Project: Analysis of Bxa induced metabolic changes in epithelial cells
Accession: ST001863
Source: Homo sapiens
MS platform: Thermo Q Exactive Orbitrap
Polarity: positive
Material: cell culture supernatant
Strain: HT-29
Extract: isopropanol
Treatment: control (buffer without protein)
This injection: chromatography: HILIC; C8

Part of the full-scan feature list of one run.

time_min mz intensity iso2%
8.11 191.040 9.1e5 -
8.11 207.014 3.5e5 7
8.11 152.032 3.2e5 -
8.11 695.194 2.2e5 3
8.11 169.058 3.4e6 -
8.12 167.022 2.4e5 6
8.13 84.044 2.4e6 -
8.14 147.076 3.7e7 -
8.15 84.044 3.8e6 -
8.15 101.071 5.6e5 -
8.16 130.050 3.2e7 1
8.16 247.167 4.7e5 -
8.16 147.076 4.2e7 -
8.16 84.044 3.9e6 -
8.16 131.053 1.9e6 -
8.16 149.080 2.3e5 -
8.17 101.071 5.6e5 -
8.17 130.050 3.2e7 1
8.17 84.044 3.8e6 -
8.18 169.058 6.1e6 1
8.18 151.048 1.1e6 -
8.18 152.032 8.8e5 -
8.18 191.040 6.2e5 -
8.18 337.110 3.0e5 -
8.18 148.073 2.4e5 -
8.18 203.139 2.1e5 -
8.19 203.139 2.3e5 -
8.20 185.032 2.0e6 -
8.20 167.022 2.4e5 -
8.20 315.128 2.1e5 -
8.20 116.070 3.1e6 -
8.21 70.065 2.3e5 -
8.22 116.070 4.2e6 -
8.22 84.044 7.9e5 -
8.22 191.040 7.2e5 -
8.22 131.053 3.4e5 -
8.23 130.050 5.0e6 -
8.23 207.014 2.1e5 -
8.27 527.143 6.2e5 -
8.27 170.081 5.9e5 1
8.27 124.087 3.1e5 -
8.28 198.185 2.7e5 -
8.28 288.290 2.6e5 -
8.28 247.167 2.8e6 1
8.29 104.107 8.6e5 -
8.30 124.087 3.0e5 -
8.30 218.139 3.4e6 1
8.31 118.086 2.1e5 -
8.32 104.107 1.2e7 -
8.32 137.071 4.3e6 -
8.34 104.107 1.9e7 -
8.35 104.107 2.6e7 -
8.36 105.110 1.8e6 -
8.37 104.107 2.6e7 -
8.39 104.107 2.4e7 -
8.39 132.077 5.3e6 -
8.39 263.146 3.7e5 -
8.40 285.128 3.7e5 -
8.40 133.080 2.2e5 -
8.40 104.107 1.3e7 -
8.41 218.114 2.0e6 -
8.41 154.059 8.2e5 -
8.41 136.048 4.3e5 -
8.41 170.033 3.5e5 6
8.42 501.166 5.7e5 -
8.43 262.078 3.2e5 -
8.44 130.050 8.1e5 -
8.45 219.111 2.4e5 -
8.45 184.060 3.3e5 -
8.46 130.050 1.2e6 -
8.46 200.103 4.7e5 -
8.47 218.113 6.4e7 1
8.47 435.220 1.2e7 2
8.47 201.087 2.8e6 1
8.47 184.060 3.6e5 -
8.48 457.202 7.4e6 2
8.48 176.103 3.0e5 -
8.49 240.095 1.8e7 1
8.49 256.070 6.7e6 8
8.49 219.111 3.5e5 -
8.50 198.185 2.2e5 -
8.51 479.184 4.0e5 3
8.52 501.166 8.1e5 2
8.52 262.078 4.1e5 -
8.52 620.710 3.0e5 -
8.52 740.254 2.5e5 3
8.55 104.107 9.8e5 -
8.56 196.170 2.5e5 -
8.57 170.081 5.6e5 -
8.59 104.107 7.5e5 -
8.59 118.086 3.4e5 -
8.59 288.290 3.3e5 -
8.62 184.986 3.3e5 40
8.62 198.185 3.3e5 -
8.62 139.988 2.0e5 38
8.65 132.102 2.1e5 -
8.66 204.123 4.4e6 1
8.68 146.118 1.3e6 -
8.68 129.066 6.4e5 -
8.68 196.170 2.2e5 -
